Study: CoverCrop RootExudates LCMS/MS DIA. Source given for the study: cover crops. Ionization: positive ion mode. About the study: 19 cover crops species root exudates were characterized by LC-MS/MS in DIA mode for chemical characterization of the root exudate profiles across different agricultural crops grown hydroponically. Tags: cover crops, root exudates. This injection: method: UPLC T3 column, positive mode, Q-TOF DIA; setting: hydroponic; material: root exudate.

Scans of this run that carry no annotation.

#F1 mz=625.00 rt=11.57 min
98.9618 <36%>
100.0760 <41%>
124.0865 <26%>
201.0469 <75%>
279.0938 <76%>
284.2953 <30%>
301.0764 <23%>
369.2986 <24%>
399.3083 <17%>
403.3213 <21%>
413.3244 <59%>
429.3227 <16%>
443.3342 <48%>
457.3481 <89%>
458.3516 <22%>
459.3427 <22%>
461.3601 <27%>
487.3617 <32%>
488.3138 <16%>
501.3751 <61%>
502.3817 <17%>
509.3452 <18%>
525.3505 <100%>
525.8521 <51%>
531.3897 <20%>
534.3777 <34%>
545.4017 <34%>
589.4303 <18%>

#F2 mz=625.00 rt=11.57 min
98.9619 <37%>
100.0764 <44%>
124.0872 <30%>
201.0471 <86%>
279.0938 <86%>
284.2964 <25%>
301.0767 <30%>
369.2993 <31%>
399.3085 <22%>
413.3248 <68%>
443.3356 <53%>
457.2922 <18%>
457.3468 <100%>
458.3511 <19%>
459.3458 <24%>
461.3606 <33%>
479.2641 <20%>
487.3643 <31%>
488.3129 <21%>
501.3772 <52%>
509.3453 <29%>
517.3763 <20%>
525.3508 <90%>
525.8525 <48%>
531.3846 <24%>
534.3770 <21%>
545.4030 <36%>
589.4297 <19%>

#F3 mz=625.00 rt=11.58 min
95.0865 <18%>
98.9621 <35%>
100.0762 <47%>
124.0876 <32%>
201.0467 <77%>
279.0939 <72%>
284.2969 <18%>
301.0759 <29%>
369.2986 <34%>
399.3097 <23%>
413.3240 <54%>
443.3365 <56%>
457.2914 <21%>
457.3457 <100%>
458.3460 <19%>
459.3451 <25%>
461.3600 <41%>
463.3741 <19%>
479.2634 <20%>
487.3626 <37%>
488.3119 <19%>
501.3761 <53%>
509.3453 <40%>
525.3510 <85%>
525.8521 <45%>
531.3879 <23%>
545.4023 <32%>
589.4282 <19%>

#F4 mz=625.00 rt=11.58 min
98.9621 <39%>
100.0764 <47%>
124.0872 <32%>
201.0472 <82%>
255.2327 <19%>
279.0941 <83%>
283.2654 <21%>
301.0761 <30%>
369.2976 <32%>
399.3097 <25%>
403.3210 <23%>
413.3239 <57%>
443.3338 <59%>
457.3437 <100%>
458.3468 <21%>
461.3591 <55%>
463.3761 <20%>
479.2642 <24%>
487.3646 <37%>
501.3761 <44%>
509.3453 <54%>
525.3514 <75%>
525.8514 <33%>
545.2757 <20%>
545.4045 <31%>
575.4160 <19%>
609.3610 <21%>
612.5577 <37%>

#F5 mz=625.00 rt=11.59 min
98.9620 <32%>
100.0768 <39%>
124.0869 <27%>
201.0472 <66%>
255.2330 <25%>
279.0939 <57%>
283.2642 <35%>
301.0766 <31%>
313.1676 <20%>
369.2998 <27%>
399.3098 <20%>
403.3207 <20%>
413.3245 <46%>
443.3365 <59%>
457.2930 <23%>
457.3410 <100%>
459.3448 <23%>
461.3590 <61%>
479.2658 <23%>
487.3628 <35%>
501.3767 <44%>
509.3439 <54%>
525.3503 <44%>
525.8528 <23%>
531.3843 <26%>
545.2751 <42%>
545.3995 <24%>
612.5576 <54%>

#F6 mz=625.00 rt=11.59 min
98.9624 <45%>
100.0764 <44%>
124.0871 <28%>
201.0464 <84%>
255.2326 <38%>
279.0948 <88%>
283.2636 <47%>
301.0761 <39%>
313.1678 <34%>
369.3000 <31%>
403.3215 <28%>
413.3250 <47%>
443.3375 <75%>
457.3407 <100%>
459.3460 <26%>
461.3603 <79%>
487.3651 <39%>
495.3303 <31%>
501.3777 <45%>
509.3458 <71%>
517.3766 <29%>
525.3481 <42%>
531.3313 <28%>
531.3903 <27%>
545.2755 <91%>
545.4027 <29%>
612.5579 <97%>
613.5612 <34%>

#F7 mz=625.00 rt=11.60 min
98.9618 <32%>
100.0764 <35%>
124.0873 <23%>
201.0467 <76%>
255.2331 <37%>
279.0942 <74%>
283.2643 <47%>
301.0754 <36%>
313.1677 <47%>
359.2174 <35%>
403.3213 <23%>
413.3241 <42%>
443.3366 <63%>
457.2922 <24%>
457.3393 <75%>
459.3436 <24%>
461.3599 <86%>
463.3731 <24%>
487.3632 <34%>
495.3302 <36%>
501.3745 <34%>
509.3442 <58%>
517.3802 <24%>
545.2742 <100%>
545.4034 <24%>
612.5571 <83%>
613.5594 <31%>
623.3771 <47%>

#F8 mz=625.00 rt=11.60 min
98.9621 <32%>
100.0760 <29%>
201.0466 <63%>
255.2328 <30%>
279.0936 <63%>
283.2636 <39%>
301.0760 <26%>
301.2117 <28%>
313.1671 <54%>
315.1626 <24%>
359.2175 <41%>
413.3240 <30%>
443.3374 <62%>
457.2940 <28%>
457.3413 <62%>
461.3596 <85%>
463.3727 <23%>
487.3613 <27%>
495.3306 <52%>
501.3783 <29%>
509.3448 <41%>
517.3116 <25%>
517.3794 <24%>
531.3860 <22%>
545.2737 <93%>
612.5573 <72%>
613.5605 <24%>
623.3774 <100%>

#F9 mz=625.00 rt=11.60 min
98.9619 <20%>
100.0764 <21%>
201.0468 <45%>
255.2329 <16%>
279.0940 <46%>
283.2638 <23%>
284.2959 <17%>
301.0767 <17%>
301.2124 <23%>
313.1683 <43%>
315.1638 <22%>
359.2180 <39%>
413.3233 <20%>
443.3384 <49%>
457.2914 <17%>
457.3459 <32%>
461.3605 <68%>
463.3753 <18%>
466.5365 <25%>
487.3652 <20%>
495.3299 <53%>
501.3734 <21%>
509.3439 <20%>
517.3120 <23%>
531.3886 <16%>
545.2744 <69%>
612.5574 <41%>
623.3774 <100%>

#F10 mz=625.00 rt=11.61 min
98.9619 <19%>
100.0762 <16%>
201.0469 <47%>
279.0946 <45%>
283.2634 <14%>
284.2950 <22%>
301.0764 <14%>
301.2125 <22%>
313.1676 <38%>
315.1620 <17%>
359.2177 <24%>
405.3385 <14%>
413.3242 <16%>
427.3171 <14%>
443.3371 <40%>
457.2910 <18%>
457.3484 <23%>
461.3595 <54%>
462.3639 <13%>
463.3742 <16%>
466.5356 <29%>
487.3617 <18%>
495.3294 <47%>
501.3763 <18%>
517.3141 <15%>
545.2750 <60%>
612.5580 <22%>
623.3776 <100%>

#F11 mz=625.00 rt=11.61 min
98.9625 <19%>
100.0759 <18%>
201.0468 <52%>
279.0940 <51%>
284.2955 <34%>
301.0760 <17%>
301.2122 <22%>
313.1678 <44%>
315.1620 <21%>
359.2174 <18%>
385.3482 <16%>
405.3378 <18%>
413.3222 <20%>
427.3170 <20%>
443.3370 <42%>
457.2946 <19%>
457.3484 <28%>
461.3605 <67%>
462.3627 <16%>
463.3732 <18%>
466.5357 <37%>
487.3583 <19%>
495.3298 <49%>
501.3771 <19%>
517.3125 <18%>
517.3773 <17%>
545.2739 <66%>
623.3775 <100%>

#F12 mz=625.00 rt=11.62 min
98.9618 <27%>
100.0755 <23%>
201.0465 <67%>
279.0943 <69%>
284.2950 <45%>
301.0764 <23%>
301.2115 <31%>
313.1678 <58%>
315.1623 <23%>
367.3367 <20%>
405.3374 <28%>
413.3236 <26%>
427.3160 <42%>
443.3378 <54%>
457.2924 <21%>
457.3499 <34%>
461.3594 <88%>
462.3626 <24%>
463.3744 <22%>
466.5350 <47%>
487.3620 <24%>
495.3289 <52%>
501.3750 <22%>
517.3132 <21%>
517.3820 <23%>
535.3424 <19%>
545.2740 <82%>
623.3778 <100%>

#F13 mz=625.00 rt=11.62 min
98.9619 <27%>
100.0767 <29%>
201.0467 <63%>
279.0944 <64%>
284.2951 <45%>
301.0757 <26%>
301.2131 <28%>
313.1672 <54%>
315.1619 <23%>
405.3374 <39%>
413.3232 <24%>
427.3154 <66%>
443.3369 <63%>
455.3344 <20%>
457.2923 <22%>
457.3502 <34%>
461.3593 <100%>
462.3645 <28%>
463.3719 <23%>
466.5357 <38%>
487.3653 <28%>
495.3289 <39%>
501.3752 <27%>
517.3805 <20%>
535.3423 <23%>
540.5358 <19%>
545.2736 <87%>
623.3771 <59%>

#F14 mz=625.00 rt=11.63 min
98.9623 <28%>
100.0766 <28%>
201.0465 <61%>
279.0944 <62%>
284.2952 <32%>
301.0758 <24%>
301.2132 <20%>
313.1684 <41%>
405.3363 <36%>
413.3236 <27%>
427.3157 <91%>
428.3207 <20%>
443.3379 <65%>
457.3491 <31%>
461.3601 <100%>
462.3643 <26%>
463.3722 <26%>
466.5351 <28%>
487.3609 <27%>
495.3314 <27%>
501.3776 <21%>
509.3443 <19%>
517.3830 <19%>
535.3411 <22%>
540.5365 <22%>
545.2737 <88%>
603.4441 <18%>
623.3759 <22%>

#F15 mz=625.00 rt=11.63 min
98.9621 <24%>
100.0763 <32%>
201.0470 <61%>
279.0945 <52%>
284.2963 <21%>
301.0767 <27%>
313.1669 <29%>
399.3070 <18%>
405.3371 <35%>
413.3219 <24%>
427.3159 <94%>
428.3211 <21%>
443.3392 <62%>
457.2935 <18%>
457.3496 <32%>
461.3599 <100%>
462.3639 <26%>
463.3748 <19%>
479.2661 <22%>
487.3605 <26%>
495.3308 <18%>
501.3750 <24%>
509.3443 <21%>
531.3918 <18%>
535.3415 <19%>
540.5366 <26%>
545.2734 <66%>
603.4410 <23%>

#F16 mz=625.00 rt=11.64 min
98.9617 <25%>
100.0764 <34%>
109.1015 <17%>
124.0867 <22%>
201.0468 <58%>
279.0940 <59%>
284.2964 <18%>
301.0766 <29%>
313.1656 <18%>
399.3117 <16%>
405.3350 <36%>
413.3226 <22%>
427.3159 <65%>
443.3384 <63%>
457.2943 <20%>
457.3498 <36%>
461.3603 <100%>
462.3635 <24%>
479.2631 <18%>
487.3624 <28%>
501.3755 <22%>
509.3466 <28%>
517.3790 <20%>
531.3820 <17%>
540.5359 <24%>
545.2737 <47%>
603.4438 <24%>
620.4093 <17%>

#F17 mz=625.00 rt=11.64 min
95.0867 <16%>
98.9623 <32%>
100.0760 <36%>
124.0871 <20%>
201.0468 <62%>
279.0941 <67%>
301.0752 <27%>
399.2107 <18%>
399.3079 <17%>
405.3359 <38%>
413.3226 <24%>
427.3161 <41%>
429.3205 <19%>
443.3380 <60%>
457.3498 <38%>
461.3607 <100%>
462.3636 <24%>
463.3759 <16%>
479.2636 <18%>
487.3629 <31%>
501.3760 <25%>
509.3446 <28%>
517.3824 <19%>
540.5352 <21%>
545.2755 <23%>
545.4017 <18%>
603.4435 <33%>
620.4094 <21%>

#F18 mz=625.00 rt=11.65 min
95.0857 <26%>
98.9617 <41%>
100.0758 <49%>
109.1017 <24%>
124.0870 <27%>
201.0470 <89%>
279.0941 <80%>
301.0755 <30%>
399.2122 <26%>
399.3109 <26%>
405.3339 <39%>
413.3232 <35%>
427.3163 <33%>
443.3376 <73%>
457.3487 <53%>
461.3601 <100%>
462.3637 <24%>
473.3474 <21%>
479.2645 <22%>
487.3607 <35%>
501.3767 <37%>
509.3437 <36%>
517.3835 <22%>
531.3873 <23%>
540.5389 <26%>
545.4049 <26%>
603.4446 <43%>
620.4116 <26%>

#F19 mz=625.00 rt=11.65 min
95.0863 <23%>
98.9614 <34%>
100.0762 <53%>
109.1022 <25%>
124.0880 <34%>
201.0461 <95%>
279.0938 <93%>
283.2639 <23%>
301.0773 <25%>
399.2111 <28%>
399.3093 <22%>
405.3344 <33%>
413.3227 <32%>
427.3141 <27%>
429.3218 <19%>
443.3380 <67%>
457.3504 <49%>
461.3600 <100%>
462.3635 <21%>
479.2639 <19%>
487.3583 <31%>
501.3760 <35%>
509.3466 <38%>
517.3805 <19%>
531.3874 <25%>
598.3988 <23%>
603.4421 <41%>
620.4091 <25%>

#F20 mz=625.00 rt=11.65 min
95.0858 <24%>
98.9620 <39%>
100.0760 <51%>
109.1015 <23%>
124.0869 <32%>
201.0463 <85%>
279.0943 <97%>
283.2639 <24%>
301.0748 <33%>
399.2120 <25%>
399.3084 <24%>
405.3340 <34%>
413.3224 <36%>
427.3174 <23%>
443.3372 <70%>
457.3513 <48%>
461.3607 <100%>
462.3636 <24%>
487.3603 <38%>
501.3755 <33%>
509.3455 <35%>
517.3812 <24%>
531.3865 <23%>
575.4163 <22%>
598.3981 <26%>
603.4427 <39%>
620.4076 <27%>
623.3785 <25%>

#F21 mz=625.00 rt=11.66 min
95.0856 <23%>
98.9615 <42%>
100.0758 <58%>
109.1014 <22%>
124.0871 <35%>
201.0466 <95%>
279.0941 <92%>
283.2640 <26%>
301.0758 <24%>
399.3090 <24%>
405.3332 <25%>
413.3224 <40%>
427.3126 <20%>
443.3398 <73%>
457.3512 <49%>
461.3605 <100%>
462.3637 <27%>
473.3478 <21%>
487.3556 <25%>
501.3785 <35%>
509.3451 <33%>
517.3835 <23%>
531.3842 <25%>
575.4153 <21%>
598.3961 <21%>
603.4422 <37%>
620.4083 <26%>
623.3755 <25%>

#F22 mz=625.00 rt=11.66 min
95.0858 <17%>
98.9615 <36%>
100.0758 <46%>
109.1017 <18%>
124.0882 <30%>
201.0467 <79%>
279.0938 <76%>
283.2636 <20%>
301.0761 <23%>
399.3075 <23%>
405.3327 <19%>
413.3232 <33%>
427.3126 <18%>
443.3382 <62%>
457.3496 <44%>
461.3601 <100%>
462.3636 <24%>
487.3619 <33%>
501.3760 <32%>
509.3441 <20%>
517.3842 <17%>
531.3903 <19%>
545.4007 <17%>
559.4098 <16%>
598.3975 <27%>
603.4440 <37%>
620.4089 <28%>
623.3774 <21%>

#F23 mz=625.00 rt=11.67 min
95.0866 <17%>
98.9616 <29%>
100.0756 <40%>
124.0871 <28%>
201.0465 <73%>
279.0940 <76%>
283.2654 <19%>
301.0768 <22%>
399.3063 <15%>
413.3259 <30%>
427.3162 <17%>
443.3388 <56%>
457.3513 <35%>
461.3608 <100%>
462.3641 <24%>
473.3469 <16%>
479.2676 <17%>
487.3626 <27%>
501.3736 <25%>
517.3744 <18%>
531.3884 <17%>
545.4054 <16%>
575.4122 <16%>
585.3981 <16%>
598.3970 <25%>
603.4427 <33%>
620.4106 <22%>
623.3774 <25%>

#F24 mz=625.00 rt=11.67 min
98.9619 <32%>
100.0759 <38%>
109.1014 <16%>
124.0874 <28%>
201.0465 <71%>
279.0937 <69%>
283.2625 <19%>
301.0757 <20%>
369.2987 <15%>
399.3087 <15%>
413.3247 <27%>
443.3374 <56%>
457.2940 <15%>
457.3493 <32%>
461.3605 <100%>
462.3628 <22%>
479.2641 <15%>
487.3611 <30%>
501.3761 <26%>
517.3818 <19%>
531.3845 <18%>
545.4009 <16%>
559.4218 <22%>
585.3986 <15%>
598.3979 <29%>
603.4464 <34%>
620.4102 <21%>
623.3761 <27%>

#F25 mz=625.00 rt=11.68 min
98.9620 <32%>
100.0758 <44%>
124.0869 <31%>
201.0471 <79%>
279.0940 <78%>
301.0756 <21%>
399.3091 <20%>
413.3259 <32%>
429.3211 <16%>
443.3387 <58%>
457.3503 <37%>
461.3606 <100%>
462.3639 <24%>
473.3518 <16%>
479.2654 <17%>
487.3609 <30%>
501.3758 <32%>
517.3785 <18%>
531.3856 <16%>
541.3752 <16%>
545.4036 <17%>
559.4153 <16%>
575.4119 <16%>
598.3975 <28%>
598.8989 <16%>
603.4444 <34%>
620.4107 <24%>
623.3783 <26%>

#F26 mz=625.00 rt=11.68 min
98.9621 <36%>
100.0763 <49%>
124.0871 <26%>
201.0467 <81%>
279.0947 <86%>
283.2646 <19%>
301.0766 <21%>
399.3098 <18%>
413.3245 <30%>
443.3378 <57%>
457.3502 <42%>
461.3606 <100%>
462.3629 <23%>
473.3509 <18%>
487.3630 <26%>
501.3757 <29%>
509.3473 <18%>
517.3804 <20%>
531.3853 <21%>
541.3707 <17%>
545.4052 <18%>
559.4146 <22%>
598.3983 <30%>
598.9008 <18%>
603.4429 <37%>
613.3848 <17%>
620.4106 <21%>
623.3771 <26%>

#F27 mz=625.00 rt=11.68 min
98.9614 <30%>
100.0760 <53%>
109.1023 <19%>
124.0872 <36%>
201.0471 <98%>
279.0941 <100%>
283.2632 <21%>
301.0759 <31%>
399.3093 <26%>
413.3252 <31%>
443.3393 <62%>
455.2786 <19%>
457.3493 <43%>
461.3604 <93%>
462.3651 <23%>
479.2651 <19%>
487.3630 <29%>
501.3773 <28%>
509.3457 <29%>
517.3849 <20%>
531.3882 <22%>
545.4012 <20%>
559.4199 <41%>
598.3984 <27%>
603.4442 <37%>
613.3848 <19%>
620.4103 <23%>
623.3775 <25%>

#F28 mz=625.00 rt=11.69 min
95.0857 <17%>
98.9614 <33%>
100.0757 <46%>
109.1018 <18%>
124.0872 <32%>
201.0468 <99%>
279.0940 <100%>
283.2643 <18%>
301.0765 <29%>
413.3216 <35%>
427.2109 <17%>
429.3226 <16%>
443.3376 <58%>
457.3493 <41%>
461.3600 <77%>
473.3491 <18%>
479.2648 <18%>
487.3641 <31%>
501.3755 <28%>
509.3453 <53%>
531.3847 <21%>
545.4070 <18%>
559.4183 <38%>
591.3748 <16%>
598.3963 <26%>
603.4429 <36%>
620.4113 <18%>
623.3776 <22%>

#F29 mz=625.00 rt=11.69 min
98.9623 <37%>
100.0763 <52%>
124.0878 <35%>
201.0467 <90%>
279.0945 <100%>
283.2651 <23%>
301.0765 <26%>
399.3091 <23%>
413.3250 <29%>
425.3000 <23%>
427.2102 <19%>
443.3379 <60%>
457.3494 <43%>
461.3607 <71%>
479.2683 <23%>
487.3601 <33%>
501.3783 <32%>
509.3453 <81%>
517.3784 <22%>
531.3283 <21%>
531.3897 <23%>
559.4164 <43%>
576.3840 <19%>
598.3956 <28%>
603.4444 <38%>
613.3829 <20%>
620.4128 <20%>
623.3790 <22%>

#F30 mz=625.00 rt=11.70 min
95.0862 <16%>
98.9615 <28%>
100.0759 <38%>
124.0874 <28%>
201.0473 <80%>
279.0942 <81%>
283.2643 <18%>
301.0763 <23%>
399.3097 <17%>
413.3258 <27%>
425.3018 <25%>
427.2123 <20%>
443.3365 <44%>
457.3492 <34%>
461.3610 <59%>
479.2664 <21%>
487.3615 <29%>
501.3769 <26%>
509.3454 <100%>
510.3466 <27%>
517.3829 <18%>
531.3284 <21%>
545.4039 <18%>
559.4172 <40%>
576.3834 <21%>
598.3951 <23%>
598.9016 <16%>
603.4444 <28%>

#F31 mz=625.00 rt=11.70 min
95.0859 <15%>
98.9617 <26%>
100.0762 <38%>
124.0878 <23%>
201.0470 <67%>
279.0936 <66%>
283.2632 <15%>
301.0765 <21%>
399.3070 <16%>
413.3235 <26%>
425.3004 <32%>
427.2127 <18%>
443.3374 <37%>
457.3506 <30%>
461.3599 <45%>
469.3557 <15%>
479.2674 <17%>
487.3622 <23%>
501.3757 <24%>
509.3451 <100%>
510.3483 <27%>
517.3767 <18%>
531.3301 <27%>
545.4055 <14%>
559.4171 <37%>
591.3739 <17%>
598.3968 <20%>
603.4439 <19%>

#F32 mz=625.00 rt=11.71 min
95.0863 <16%>
98.9619 <23%>
100.0761 <33%>
109.1019 <15%>
124.0869 <22%>
201.0470 <62%>
279.0943 <65%>
301.0768 <16%>
399.3091 <17%>
413.3233 <20%>
425.3020 <30%>
427.2113 <19%>
443.3377 <40%>
457.3503 <30%>
461.3604 <48%>
469.3519 <14%>
479.2676 <20%>
487.3582 <23%>
501.3758 <21%>
509.3452 <100%>
510.3482 <25%>
531.3300 <21%>
531.3884 <16%>
548.3920 <16%>
559.4172 <32%>
576.3867 <19%>
598.3972 <19%>
603.4456 <16%>

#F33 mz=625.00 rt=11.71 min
95.0858 <17%>
98.9614 <27%>
100.0768 <43%>
109.1013 <17%>
124.0877 <28%>
201.0471 <75%>
279.0946 <77%>
283.2635 <15%>
301.0761 <24%>
399.3083 <18%>
405.3341 <16%>
413.3239 <27%>
425.3025 <39%>
427.2128 <27%>
443.3366 <44%>
457.3493 <34%>
461.3613 <61%>
479.2674 <22%>
487.3618 <28%>
501.3773 <26%>
509.3455 <100%>
510.3482 <23%>
531.3301 <26%>
531.3856 <18%>
559.4177 <44%>
576.3835 <23%>
598.3962 <20%>
603.4426 <20%>

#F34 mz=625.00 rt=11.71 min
95.0856 <24%>
98.9616 <43%>
100.0763 <52%>
109.1020 <23%>
124.0868 <36%>
201.0471 <100%>
229.1422 <21%>
279.0937 <94%>
283.2620 <22%>
301.0758 <25%>
405.3342 <23%>
413.3252 <35%>
425.3008 <46%>
427.2108 <32%>
443.3374 <68%>
457.3492 <44%>
461.3606 <79%>
462.3637 <21%>
479.2647 <25%>
487.3615 <37%>
501.3771 <37%>
509.3459 <94%>
510.3483 <25%>
531.3871 <22%>
559.4178 <67%>
576.3829 <33%>
598.3973 <30%>
603.4451 <29%>

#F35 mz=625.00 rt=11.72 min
95.0867 <26%>
98.9624 <38%>
100.0764 <49%>
109.1018 <26%>
124.0879 <36%>
201.0471 <89%>
279.0942 <100%>
301.0768 <29%>
399.3073 <26%>
413.3248 <31%>
425.3024 <33%>
427.2122 <35%>
443.3380 <55%>
457.3492 <36%>
461.3610 <71%>
479.2645 <20%>
487.3629 <35%>
501.3765 <29%>
509.3470 <59%>
517.3820 <23%>
531.3835 <22%>
554.3734 <24%>
559.4189 <63%>
575.4146 <20%>
576.3867 <34%>
576.8867 <20%>
598.3964 <23%>
603.4444 <29%>

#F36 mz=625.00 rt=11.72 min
95.0861 <28%>
98.9614 <42%>
100.0763 <53%>
109.1017 <21%>
124.0873 <36%>
201.0468 <99%>
279.0941 <100%>
301.0763 <32%>
399.3088 <24%>
405.3367 <23%>
413.3248 <31%>
425.3014 <27%>
427.2112 <42%>
443.3381 <52%>
457.3488 <45%>
461.3614 <76%>
479.2672 <21%>
487.3626 <32%>
501.3778 <32%>
509.3470 <30%>
517.3800 <23%>
531.3890 <26%>
554.3716 <26%>
559.4186 <73%>
576.3801 <34%>
576.8871 <21%>
598.3985 <28%>
603.4423 <28%>

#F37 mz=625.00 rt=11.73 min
95.0859 <22%>
98.9620 <33%>
100.0766 <48%>
109.1019 <21%>
124.0876 <34%>
201.0468 <100%>
229.1423 <18%>
279.0936 <90%>
301.0758 <27%>
399.3105 <23%>
405.3328 <18%>
413.3247 <35%>
427.2119 <40%>
443.3372 <55%>
457.3507 <43%>
461.3616 <68%>
479.2660 <19%>
487.3621 <35%>
501.3803 <34%>
517.3814 <22%>
531.3846 <20%>
545.4049 <19%>
554.3702 <32%>
559.4179 <64%>
576.3859 <38%>
576.8859 <20%>
598.3978 <28%>
603.4449 <23%>

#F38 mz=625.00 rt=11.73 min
95.0853 <19%>
98.9627 <39%>
100.0762 <53%>
109.1021 <19%>
124.0871 <33%>
201.0472 <90%>
279.0941 <100%>
301.0757 <23%>
399.3091 <26%>
405.3337 <19%>
413.3245 <27%>
427.2126 <45%>
443.3378 <58%>
457.3500 <39%>
461.3611 <66%>
462.3643 <19%>
473.3481 <21%>
479.2658 <21%>
487.3634 <36%>
501.3773 <31%>
531.3869 <19%>
554.3716 <35%>
559.4188 <68%>
576.3847 <41%>
576.8849 <20%>
597.3974 <24%>
598.3968 <23%>
603.4465 <21%>

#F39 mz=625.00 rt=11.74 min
95.0860 <25%>
98.9621 <36%>
100.0761 <52%>
124.0867 <37%>
201.0465 <96%>
279.0941 <100%>
301.0753 <28%>
399.3092 <23%>
405.3345 <23%>
413.3233 <34%>
427.2126 <49%>
443.3373 <59%>
457.3496 <47%>
461.3608 <75%>
487.3628 <36%>
501.3769 <35%>
515.3885 <21%>
517.3773 <27%>
531.3873 <24%>
554.3737 <48%>
554.8741 <24%>
559.4169 <66%>
560.4222 <21%>
576.3823 <36%>
576.8845 <22%>
597.3972 <33%>
598.3969 <23%>
603.4407 <24%>

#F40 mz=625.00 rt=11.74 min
95.0866 <20%>
98.9622 <42%>
100.0759 <53%>
124.0876 <34%>
201.0466 <90%>
279.0938 <100%>
301.0769 <25%>
399.3095 <25%>
413.3237 <34%>
427.2109 <43%>
429.3212 <21%>
443.3371 <58%>
457.3485 <44%>
461.3606 <63%>
473.3447 <23%>
487.3623 <39%>
501.3777 <35%>
515.3901 <25%>
517.3765 <26%>
531.3915 <23%>
545.4039 <22%>
554.3704 <54%>
554.8710 <26%>
559.4189 <65%>
576.3840 <45%>
576.8846 <20%>
597.3981 <29%>
598.3975 <22%>

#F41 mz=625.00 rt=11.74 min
95.0866 <21%>
98.9626 <39%>
100.0761 <54%>
109.1020 <23%>
124.0878 <35%>
201.0469 <100%>
279.0940 <95%>
284.2966 <22%>
301.0757 <27%>
399.3091 <25%>
405.3352 <25%>
413.3248 <32%>
427.2113 <47%>
429.3191 <21%>
443.3373 <58%>
457.3489 <44%>
461.3615 <65%>
487.3617 <36%>
501.3754 <24%>
515.3919 <30%>
517.3801 <24%>
545.4021 <21%>
554.3704 <59%>
554.8726 <31%>
559.4169 <60%>
576.3854 <45%>
576.8840 <24%>
597.3970 <29%>

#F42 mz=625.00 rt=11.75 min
98.9619 <37%>
100.0764 <53%>
109.1019 <20%>
124.0872 <33%>
201.0464 <94%>
279.0941 <100%>
280.0984 <22%>
283.2651 <20%>
284.2955 <55%>
301.0764 <24%>
399.3071 <25%>
405.3369 <21%>
413.3239 <26%>
427.2097 <41%>
443.3350 <52%>
457.3497 <34%>
461.3605 <67%>
487.3624 <33%>
501.3773 <30%>
515.3922 <35%>
517.3810 <23%>
531.3858 <27%>
554.3694 <62%>
554.8737 <42%>
559.4175 <52%>
576.3835 <38%>
576.8876 <21%>
597.3970 <23%>

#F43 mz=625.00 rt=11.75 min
95.0863 <16%>
98.9620 <32%>
100.0756 <43%>
109.1016 <18%>
124.0877 <26%>
201.0470 <78%>
279.0938 <89%>
283.2649 <16%>
284.2949 <100%>
301.0745 <23%>
399.3102 <20%>
405.3329 <16%>
406.3304 <19%>
413.3251 <24%>
427.2115 <34%>
443.3371 <47%>
457.3502 <29%>
461.3604 <52%>
487.3629 <29%>
501.3745 <29%>
515.3916 <34%>
531.3901 <17%>
554.3710 <66%>
554.8732 <43%>
555.3742 <16%>
559.4188 <43%>
576.3849 <38%>
576.8872 <20%>

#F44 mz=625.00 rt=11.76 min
95.0863 <10%>
98.9618 <16%>
100.0762 <23%>
124.0874 <14%>
201.0469 <45%>
279.0935 <46%>
284.2953 <100%>
285.2983 <17%>
301.0761 <11%>
399.3084 <10%>
405.3336 <10%>
406.3319 <11%>
413.3231 <13%>
427.2104 <17%>
443.3372 <23%>
457.3493 <18%>
461.3609 <26%>
479.2648 <8%>
487.3643 <14%>
501.3769 <15%>
515.3926 <17%>
531.3887 <11%>
554.3710 <38%>
554.8715 <21%>
555.3757 <9%>
559.4173 <23%>
576.3839 <17%>
576.8842 <9%>

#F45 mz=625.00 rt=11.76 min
95.0855 <5%>
98.9618 <9%>
100.0758 <12%>
124.0866 <9%>
201.0471 <23%>
250.1782 <5%>
279.0939 <24%>
284.2953 <100%>
285.2990 <20%>
301.0768 <8%>
405.3345 <6%>
406.3294 <6%>
413.3243 <6%>
427.2110 <11%>
443.3381 <13%>
457.3483 <10%>
461.3598 <17%>
473.3471 <5%>
487.3627 <10%>
501.3778 <8%>
515.3907 <11%>
531.3864 <6%>
554.3710 <27%>
554.8731 <15%>
555.3741 <6%>
559.4169 <11%>
576.3846 <11%>
576.8846 <6%>

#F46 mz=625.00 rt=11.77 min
98.9615 <6%>
100.0762 <9%>
124.0870 <5%>
201.0470 <17%>
250.1778 <4%>
279.0941 <17%>
284.2955 <100%>
285.2990 <18%>
301.0766 <5%>
399.3115 <5%>
406.3299 <4%>
427.2108 <7%>
443.3375 <10%>
457.3499 <7%>
461.3598 <10%>
487.3612 <6%>
501.3778 <5%>
515.3906 <9%>
554.3714 <20%>
554.8736 <11%>
555.3730 <4%>
559.4172 <8%>
576.3846 <7%>

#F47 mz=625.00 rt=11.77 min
98.9616 <5%>
100.0764 <8%>
124.0871 <5%>
201.0469 <14%>
279.0939 <13%>
284.2953 <100%>
285.2987 <19%>
413.3235 <4%>
427.2119 <6%>
443.3374 <7%>
457.3489 <6%>
461.3592 <8%>
487.3632 <5%>
501.3804 <4%>
515.3917 <7%>
554.3705 <17%>
554.8737 <11%>
559.4171 <7%>
576.3837 <5%>

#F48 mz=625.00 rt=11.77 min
98.9620 <4%>
100.0762 <7%>
124.0868 <4%>
201.0468 <13%>
279.0943 <12%>
284.2955 <100%>
285.2990 <18%>
427.2119 <5%>
443.3381 <7%>
457.3493 <6%>
461.3596 <6%>
487.3623 <5%>
501.3783 <4%>
515.3917 <8%>
554.3719 <20%>
554.8726 <10%>
555.3759 <4%>
559.4174 <6%>
576.3851 <5%>

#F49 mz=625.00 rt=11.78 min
98.9623 <5%>
100.0761 <7%>
124.0873 <5%>
201.0469 <12%>
279.0938 <13%>
284.2954 <100%>
285.2990 <19%>
427.2113 <5%>
443.3373 <7%>
457.3497 <5%>
461.3606 <5%>
487.3603 <6%>
515.3913 <10%>
554.3707 <20%>
554.8729 <12%>
555.3748 <5%>
559.4197 <6%>
576.3838 <5%>

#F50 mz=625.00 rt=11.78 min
98.9618 <6%>
100.0767 <9%>
124.0867 <5%>
201.0469 <15%>
279.0938 <16%>
284.2957 <100%>
285.2989 <18%>
301.0770 <5%>
406.3317 <4%>
413.3245 <5%>
427.2109 <7%>
443.3358 <8%>
457.3490 <7%>
461.3610 <6%>
487.3633 <7%>
501.3798 <5%>
515.3914 <12%>
531.3862 <5%>
554.3719 <29%>
554.8732 <16%>
555.3742 <6%>
559.4191 <7%>
576.3847 <6%>

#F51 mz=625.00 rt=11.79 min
98.9622 <9%>
100.0760 <13%>
124.0872 <8%>
201.0470 <25%>
279.0939 <24%>
283.2643 <6%>
284.2955 <100%>
285.2991 <18%>
301.0773 <8%>
360.3247 <5%>
399.3076 <6%>
406.3309 <7%>
413.3242 <6%>
427.2122 <8%>
443.3354 <11%>
457.3498 <9%>
461.3610 <7%>
473.3468 <6%>
487.3630 <8%>
501.3801 <6%>
515.3923 <20%>
516.3964 <5%>
531.3852 <7%>
554.3720 <43%>
554.8727 <26%>
555.3738 <9%>
559.4181 <9%>
576.3859 <8%>
